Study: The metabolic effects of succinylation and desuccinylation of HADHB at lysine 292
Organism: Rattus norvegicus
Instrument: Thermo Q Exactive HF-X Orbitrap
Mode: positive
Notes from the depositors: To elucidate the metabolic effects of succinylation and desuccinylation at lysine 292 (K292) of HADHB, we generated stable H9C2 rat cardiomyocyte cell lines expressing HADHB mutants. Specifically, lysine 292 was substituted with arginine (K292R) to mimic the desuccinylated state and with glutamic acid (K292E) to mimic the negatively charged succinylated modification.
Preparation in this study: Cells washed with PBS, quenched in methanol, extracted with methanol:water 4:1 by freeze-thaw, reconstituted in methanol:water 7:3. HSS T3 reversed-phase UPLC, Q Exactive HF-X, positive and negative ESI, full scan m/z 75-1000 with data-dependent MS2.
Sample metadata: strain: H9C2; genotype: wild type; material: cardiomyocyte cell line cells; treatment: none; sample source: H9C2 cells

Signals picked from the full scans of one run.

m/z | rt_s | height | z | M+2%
404.848 | 67 | 4.6e6 | - | -
125.021 | 67 | 2.8e6 | - | -
322.862 | 67 | 1.6e6 | - | -
167.106 | 67 | 1.3e6 | - | -
172.040 | 68 | 7.3e6 | - | -
307.652 | 68 | 5.8e6 | - | -
239.161 | 68 | 4.1e6 | - | -
371.101 | 68 | 4.0e6 | - | -
269.073 | 68 | 3.8e6 | - | -
102.128 | 68 | 3.6e6 | - | -
85.029 | 68 | 2.7e6 | - | -
112.051 | 69 | 1.0e7 | - | -
635.142 | 69 | 8.8e6 | - | -
267.059 | 69 | 6.9e6 | - | -
226.044 | 69 | 6.8e6 | - | -
121.065 | 69 | 6.7e6 | - | -
171.149 | 69 | 6.2e6 | - | -
472.002 | 69 | 6.0e6 | - | -
215.016 | 69 | 5.9e6 | - | -
346.045 | 69 | 5.8e6 | - | -
374.036 | 69 | 5.5e6 | - | -
244.092 | 69 | 5.0e6 | - | -
446.120 | 69 | 3.7e6 | - | -
241.023 | 69 | 3.5e6 | - | -
231.083 | 69 | 1.0e7 | - | -
93.602 | 69 | 9.4e6 | - | -
168.065 | 69 | 8.3e6 | - | -
223.034 | 69 | 7.2e6 | - | -
129.052 | 69 | 7.0e6 | - | -
152.031 | 69 | 6.2e6 | - | -
163.123 | 69 | 5.3e6 | - | -
213.123 | 69 | 2.7e6 | - | -
113.035 | 70 | 8.4e6 | - | -
113.040 | 70 | 7.0e6 | - | -
208.063 | 70 | 6.7e6 | - | -
118.065 | 70 | 6.2e6 | - | -
87.094 | 70 | 4.9e6 | - | -
166.066 | 70 | 3.9e6 | - | -
194.061 | 71 | 1.1e7 | - | -
193.068 | 71 | 8.7e6 | - | -
385.128 | 71 | 4.4e6 | - | -
132.120 | 72 | 7.9e6 | - | -
140.143 | 72 | 6.9e6 | - | -
183.109 | 72 | 4.9e6 | - | -
239.161 | 72 | 3.6e6 | - | -
296.024 | 72 | 2.8e6 | - | -
87.103 | 72 | 2.6e6 | - | -
176.066 | 73 | 9.0e6 | - | -
92.135 | 73 | 8.5e6 | - | -
173.128 | 73 | 3.3e6 | - | -
132.500 | 73 | 2.8e6 | - | -
132.087 | 74 | 8.5e6 | - | -
306.080 | 74 | 5.2e6 | - | -
294.155 | 74 | 3.0e6 | - | -
164.008 | 74 | 1.8e6 | - | -
132.084 | 74 | 5.2e6 | - | -
96.042 | 74 | 4.1e6 | - | -
205.438 | 74 | 3.1e6 | - | -
519.136 | 74 | 2.1e6 | - | -
85.029 | 74 | 2.1e6 | - | -
203.052 | 74 | 1.9e6 | - | -
284.098 | 75 | 1.1e7 | - | -
131.118 | 75 | 5.1e6 | - | -
245.149 | 75 | 4.3e6 | - | -
271.075 | 75 | 2.3e6 | - | -
104.053 | 75 | 1.3e6 | - | -
215.016 | 76 | 2.2e6 | - | -
119.090 | 76 | 2.1e6 | - | -
132.066 | 76 | 2.1e6 | - | -
241.024 | 76 | 1.9e6 | - | -
96.922 | 76 | 1.8e6 | - | -
168.065 | 76 | 1.5e6 | - | -
137.071 | 76 | 1.1e6 | - | -
98.061 | 76 | 1.0e6 | - | -
613.159 | 77 | 1.1e7 | 1 | -
229.099 | 77 | 2.1e6 | - | -
308.584 | 77 | 1.8e6 | - | -
239.090 | 77 | 1.8e6 | - | -
310.088 | 77 | 1.8e6 | - | -
195.100 | 77 | 1.7e6 | - | -
657.123 | 77 | 1.4e6 | - | -
169.059 | 77 | 1.1e6 | - | -
152.016 | 78 | 1.5e6 | - | -
113.096 | 78 | 1.3e6 | - | -
229.907 | 78 | 1.0e6 | - | -
119.049 | 78 | 6.4e6 | - | -
147.044 | 78 | 5.6e6 | - | -
242.100 | 78 | 3.5e6 | - | -
348.991 | 78 | 1.9e6 | - | -
193.109 | 78 | 1.7e6 | - | -
146.172 | 78 | 1.0e6 | - | -
415.164 | 79 | 4.4e6 | - | -
291.252 | 79 | 2.6e6 | - | -
339.194 | 79 | 2.1e6 | - | -
419.315 | 79 | 1.3e6 | - | -
593.157 | 79 | 9.4e5 | - | -
362.086 | 80 | 8.0e6 | - | -
299.511 | 80 | 4.7e6 | 3 | -
248.032 | 80 | 4.1e6 | - | -
364.117 | 80 | 2.4e6 | - | -
203.139 | 80 | 2.3e6 | - | -
335.278 | 80 | 2.3e6 | - | -
283.163 | 80 | 2.1e6 | - | -
307.123 | 80 | 1.8e6 | - | -
384.067 | 80 | 1.8e6 | - | -
262.164 | 80 | 1.4e6 | - | -
266.793 | 80 | 1.3e6 | - | -
454.183 | 80 | 1.2e6 | - | -
166.073 | 80 | 1.1e6 | - | -
142.123 | 80 | 1.0e6 | - | -
106.065 | 80 | 1.0e6 | - | -
215.164 | 80 | 9.4e5 | - | -
95.061 | 80 | 9.0e5 | - | -
86.060 | 80 | 9.5e6 | - | -
220.118 | 80 | 5.1e6 | - | -
323.070 | 80 | 3.5e6 | - | -
110.060 | 80 | 2.5e6 | - | -
127.076 | 80 | 1.9e6 | - | -
132.087 | 80 | 1.8e6 | - | -
364.872 | 80 | 1.7e6 | - | -
201.639 | 80 | 1.5e6 | - | -
217.155 | 80 | 1.4e6 | - | -
189.113 | 80 | 1.4e6 | - | -
311.674 | 80 | 1.1e6 | - | -
229.143 | 80 | 1.1e6 | - | -
198.097 | 80 | 1.0e6 | - | -
245.137 | 80 | 1.0e6 | - | -
227.126 | 81 | 1.1e7 | - | -
271.091 | 81 | 8.1e6 | 1 | -
150.077 | 81 | 4.3e6 | - | -
142.026 | 81 | 3.4e6 | - | -
126.022 | 81 | 3.3e6 | - | -
293.074 | 81 | 2.6e6 | - | -
139.159 | 81 | 2.3e6 | - | -
314.092 | 81 | 2.2e6 | - | -
214.025 | 81 | 1.6e6 | - | -
191.105 | 81 | 1.3e6 | - | -
121.101 | 81 | 1.3e6 | - | -
250.153 | 81 | 1.2e6 | - | -
209.116 | 81 | 1.2e6 | - | -
248.106 | 81 | 1.1e6 | - | -
111.092 | 81 | 1.1e6 | - | -
215.126 | 81 | 1.1e6 | - | -
251.000 | 81 | 1.1e6 | - | -
601.241 | 81 | 1.0e6 | - | -
203.082 | 82 | 4.9e6 | - | -
208.112 | 82 | 4.6e6 | - | -
200.766 | 82 | 2.7e6 | - | -
244.147 | 82 | 1.4e6 | - | -
247.129 | 82 | 1.3e6 | - | -
96.045 | 82 | 1.3e6 | - | -
234.134 | 82 | 1.1e6 | - | -
226.629 | 83 | 8.9e6 | - | -
300.677 | 83 | 8.2e6 | 2 | -
192.788 | 83 | 4.8e6 | 3 | -
125.096 | 83 | 2.9e6 | - | -
127.112 | 83 | 2.6e6 | - | -
112.051 | 83 | 1.2e6 | - | -
220.002 | 83 | 1.1e6 | - | -
177.164 | 83 | 1.1e6 | - | -
116.995 | 83 | 9.6e5 | - | -
189.123 | 83 | 6.1e6 | - | -
280.163 | 83 | 3.6e6 | - | -
350.987 | 83 | 2.5e6 | - | -
130.065 | 83 | 2.5e6 | - | -
219.134 | 83 | 2.4e6 | - | -
106.050 | 83 | 1.8e6 | - | -
243.073 | 83 | 1.4e6 | - | -
197.078 | 83 | 1.3e6 | - | -
307.064 | 83 | 1.1e6 | - | -
285.082 | 84 | 1.6e6 | - | -
391.284 | 84 | 1.2e6 | - | -
122.060 | 84 | 1.1e6 | - | -
112.896 | 84 | 1.0e6 | - | -
220.064 | 84 | 9.7e5 | - | -
97.089 | 84 | 9.6e5 | - | -
136.112 | 84 | 9.1e5 | - | -
258.865 | 84 | 8.9e5 | - | -
172.957 | 85 | 4.3e6 | - | -
76.040 | 85 | 4.0e6 | - | -
186.118 | 85 | 3.5e6 | - | -
656.284 | 85 | 2.7e6 | - | -
243.481 | 85 | 1.6e6 | - | -
357.260 | 85 | 1.6e6 | - | -
174.953 | 85 | 1.5e6 | - | -
610.186 | 85 | 1.3e6 | - | -
253.950 | 86 | 2.4e6 | - | -
157.085 | 86 | 1.4e6 | - | -
137.610 | 86 | 1.3e6 | - | -
151.097 | 86 | 5.7e6 | - | -
198.004 | 86 | 2.8e6 | - | -
231.083 | 86 | 2.6e6 | - | -
168.123 | 86 | 2.5e6 | - | -
189.052 | 86 | 1.6e6 | - | -
117.074 | 86 | 1.4e6 | - | -
213.983 | 87 | 1.5e6 | - | -
179.128 | 87 | 1.2e6 | - | -
187.045 | 87 | 9.8e5 | - | -
313.235 | 88 | 2.5e6 | - | -
227.045 | 88 | 2.4e6 | - | -
302.144 | 88 | 2.4e6 | - | -
190.050 | 88 | 1.5e6 | - | -
291.089 | 88 | 1.4e6 | - | -
411.113 | 88 | 1.1e6 | - | -
110.522 | 89 | 1.6e6 | - | -
251.126 | 89 | 9.1e5 | - | -
183.975 | 89 | 1.4e6 | - | -
102.536 | 89 | 1.2e6 | - | -
102.038 | 89 | 1.1e6 | - | -
145.122 | 89 | 9.4e5 | - | -
202.969 | 89 | 9.1e5 | - | -
161.018 | 90 | 5.3e6 | - | -
206.067 | 90 | 4.4e6 | - | -
378.133 | 90 | 4.2e6 | - | -
389.130 | 90 | 4.1e6 | - | -
207.060 | 90 | 2.7e6 | - | -
119.035 | 90 | 2.1e6 | - | -
85.011 | 90 | 1.7e6 | - | -
286.790 | 90 | 1.5e6 | - | -
109.522 | 90 | 1.4e6 | - | -
249.027 | 90 | 9.4e5 | - | -
132.108 | 90 | 9.4e5 | - | -
410.043 | 91 | 1.2e6 | - | -
82.538 | 91 | 1.1e6 | - | -
144.024 | 91 | 1.1e6 | - | -
181.122 | 91 | 9.0e5 | - | -
233.150 | 92 | 2.3e6 | - | -
90.507 | 92 | 1.4e6 | - | -
187.144 | 92 | 1.2e6 | - | -
151.005 | 92 | 1.1e6 | - | -
269.250 | 92 | 1.1e6 | - | -
183.101 | 92 | 1.0e6 | - | -
163.075 | 92 | 9.3e5 | - | -
234.957 | 92 | 4.0e6 | - | -
99.513 | 92 | 2.1e6 | - | -
130.492 | 92 | 1.7e6 | - | -
222.170 | 92 | 1.4e6 | - | -
520.140 | 92 | 1.3e6 | - | -
635.141 | 92 | 1.0e6 | - | -
249.126 | 92 | 1.0e6 | - | -
309.203 | 92 | 9.4e5 | - | -
183.081 | 93 | 6.6e6 | - | -
116.053 | 93 | 3.9e6 | - | -
224.128 | 93 | 3.1e6 | - | -
299.061 | 93 | 1.1e6 | - | -
251.047 | 93 | 1.1e6 | - | -
237.978 | 93 | 9.1e5 | - | -
113.964 | 94 | 4.1e6 | - | -
150.055 | 94 | 2.6e6 | - | -
183.063 | 94 | 1.1e6 | - | -
404.027 | 94 | 9.6e5 | - | -
208.005 | 95 | 2.3e6 | - | -
218.985 | 95 | 1.8e6 | - | -
90.527 | 95 | 6.5e6 | - | -
158.785 | 95 | 1.2e6 | - | -
614.162 | 95 | 1.0e6 | - | -
164.030 | 96 | 1.1e6 | - | -
317.115 | 96 | 1.1e6 | - | -
135.117 | 96 | 1.0e6 | - | -
186.034 | 97 | 8.1e6 | - | -
88.040 | 97 | 3.6e6 | - | -
610.186 | 97 | 1.5e6 | - | -
268.998 | 97 | 1.4e6 | - | -
164.921 | 97 | 1.1e6 | - | -
161.096 | 97 | 1.0e6 | - | -
187.046 | 97 | 9.0e5 | - | -
448.974 | 98 | 1.0e6 | - | -
130.086 | 98 | 2.9e6 | - | -
140.002 | 98 | 2.6e6 | - | -
103.058 | 99 | 1.5e6 | - | -
136.022 | 100 | 6.8e6 | - | -
129.091 | 100 | 2.0e6 | - | -
100.113 | 100 | 2.0e6 | - | -
240.449 | 100 | 1.9e6 | - | -
119.086 | 100 | 1.7e6 | - | -
121.078 | 100 | 1.0e6 | - | -
157.047 | 100 | 9.8e5 | - | -
658.890 | 100 | 9.4e5 | - | -
173.985 | 101 | 3.4e6 | - | -
445.120 | 101 | 3.2e6 | - | -
223.064 | 101 | 2.9e6 | - | -
355.070 | 101 | 2.2e6 | - | -
405.009 | 101 | 1.7e6 | - | -
204.995 | 101 | 1.4e6 | - | -
158.012 | 101 | 1.2e6 | - | -
144.982 | 101 | 9.6e5 | - | -
147.113 | 101 | 5.2e6 | - | -
138.055 | 101 | 1.2e6 | - | -
139.982 | 101 | 1.1e6 | - | -
93.606 | 101 | 1.1e6 | - | -
252.110 | 102 | 5.7e6 | - | -
330.009 | 102 | 3.2e6 | - | -
195.006 | 102 | 2.9e6 | - | -
268.008 | 102 | 1.1e6 | - | -
173.117 | 102 | 9.6e5 | - | -
256.264 | 102 | 9.3e5 | - | -
164.074 | 103 | 4.9e6 | - | -
94.104 | 103 | 2.8e6 | - | -
77.039 | 103 | 2.4e6 | - | -
186.076 | 103 | 1.9e6 | - | -
96.053 | 103 | 1.6e6 | - | -
165.051 | 103 | 1.4e6 | - | -
99.532 | 103 | 1.4e6 | - | -
88.113 | 103 | 1.4e6 | - | -
113.116 | 103 | 1.3e6 | - | -
153.091 | 103 | 1.2e6 | - | -
125.060 | 103 | 1.1e6 | - | -
84.045 | 104 | 5.2e6 | - | -
272.110 | 104 | 4.2e6 | - | -
166.060 | 104 | 3.9e6 | - | -
250.129 | 104 | 3.3e6 | - | -
121.078 | 104 | 3.3e6 | - | -
132.053 | 104 | 2.2e6 | - | -
128.071 | 104 | 2.2e6 | - | -
111.044 | 104 | 1.4e6 | - | -
120.073 | 105 | 7.0e6 | - | -
204.087 | 105 | 3.4e6 | - | -
144.080 | 106 | 8.2e6 | - | -
102.047 | 106 | 4.8e6 | - | -
105.070 | 106 | 4.1e6 | - | -
226.024 | 106 | 2.7e6 | - | -
190.086 | 106 | 2.6e6 | - | -
207.113 | 106 | 2.0e6 | - | -
79.055 | 106 | 1.9e6 | - | -
444.032 | 106 | 1.8e6 | - | -
166.652 | 106 | 1.5e6 | - | -
85.085 | 106 | 1.5e6 | - | -
106.066 | 106 | 1.1e6 | - | -
121.065 | 107 | 5.1e6 | - | -
185.049 | 107 | 4.5e6 | - | -
138.091 | 107 | 4.4e6 | - | -
209.092 | 107 | 2.5e6 | - | -
134.027 | 107 | 2.5e6 | - | -
262.808 | 107 | 2.3e6 | - | -
397.112 | 107 | 2.2e6 | - | -
203.090 | 107 | 1.8e6 | - | -
519.142 | 107 | 1.7e6 | - | -
88.022 | 107 | 1.7e6 | - | -
200.996 | 107 | 1.6e6 | - | -
108.045 | 107 | 1.5e6 | - | -
204.043 | 107 | 1.4e6 | - | -
161.081 | 107 | 1.2e6 | - | -
116.107 | 107 | 1.0e6 | - | -
167.083 | 107 | 7.4e6 | - | -
93.070 | 107 | 6.5e6 | - | -
214.988 | 107 | 4.3e6 | - | -
204.227 | 107 | 2.8e6 | - | -
192.788 | 107 | 2.7e6 | - | -
207.639 | 107 | 2.4e6 | - | -
157.122 | 107 | 2.0e6 | - | -
148.075 | 107 | 1.8e6 | - | -
242.118 | 107 | 1.8e6 | - | -
135.117 | 107 | 1.2e6 | - | -
119.073 | 108 | 4.6e6 | - | -
94.104 | 108 | 2.8e6 | - | -
166.645 | 108 | 2.2e6 | - | -
237.087 | 108 | 2.1e6 | - | -
158.013 | 108 | 1.6e6 | - | -
200.023 | 108 | 1.4e6 | - | -
309.871 | 108 | 1.3e6 | - | -
138.055 | 108 | 1.2e6 | - | -
113.096 | 108 | 1.0e6 | - | -
265.079 | 108 | 9.8e5 | - | -
122.097 | 109 | 9.3e6 | - | -
169.122 | 109 | 1.7e6 | - | -
157.047 | 109 | 1.7e6 | - | -
135.081 | 109 | 1.6e6 | - | -
115.039 | 109 | 1.4e6 | - | -
153.091 | 109 | 1.1e6 | - | -
217.180 | 109 | 1.1e6 | - | -
127.050 | 110 | 7.9e6 | - | -
633.787 | 110 | 5.3e6 | 2 | -
331.002 | 110 | 2.6e6 | - | -
438.900 | 110 | 1.9e6 | - | -
123.117 | 110 | 1.2e6 | - | -
211.107 | 110 | 1.2e6 | - | -
116.995 | 110 | 9.8e5 | - | -
199.169 | 110 | 3.6e6 | - | -
300.511 | 110 | 2.4e6 | - | -
316.192 | 110 | 2.2e6 | - | -
259.093 | 110 | 1.8e6 | - | -
165.051 | 110 | 1.3e6 | - | -
169.060 | 110 | 1.0e6 | - | -
137.071 | 110 | 9.8e5 | - | -
280.129 | 111 | 3.0e6 | - | -
196.004 | 111 | 1.9e6 | - | -
143.069 | 111 | 1.3e6 | - | -
286.791 | 111 | 1.3e6 | - | -
94.104 | 112 | 2.6e6 | - | -
109.045 | 112 | 1.6e6 | - | -
328.138 | 112 | 1.2e6 | - | -
515.297 | 112 | 1.2e6 | - | -
405.009 | 112 | 1.1e6 | - | -
189.112 | 112 | 1.0e6 | - | -
89.080 | 112 | 9.8e5 | - | -
215.048 | 113 | 4.5e6 | - | -
177.102 | 113 | 1.7e6 | - | -
127.087 | 113 | 1.2e6 | - | -
83.050 | 113 | 1.2e6 | - | -
171.101 | 113 | 9.4e5 | - | -
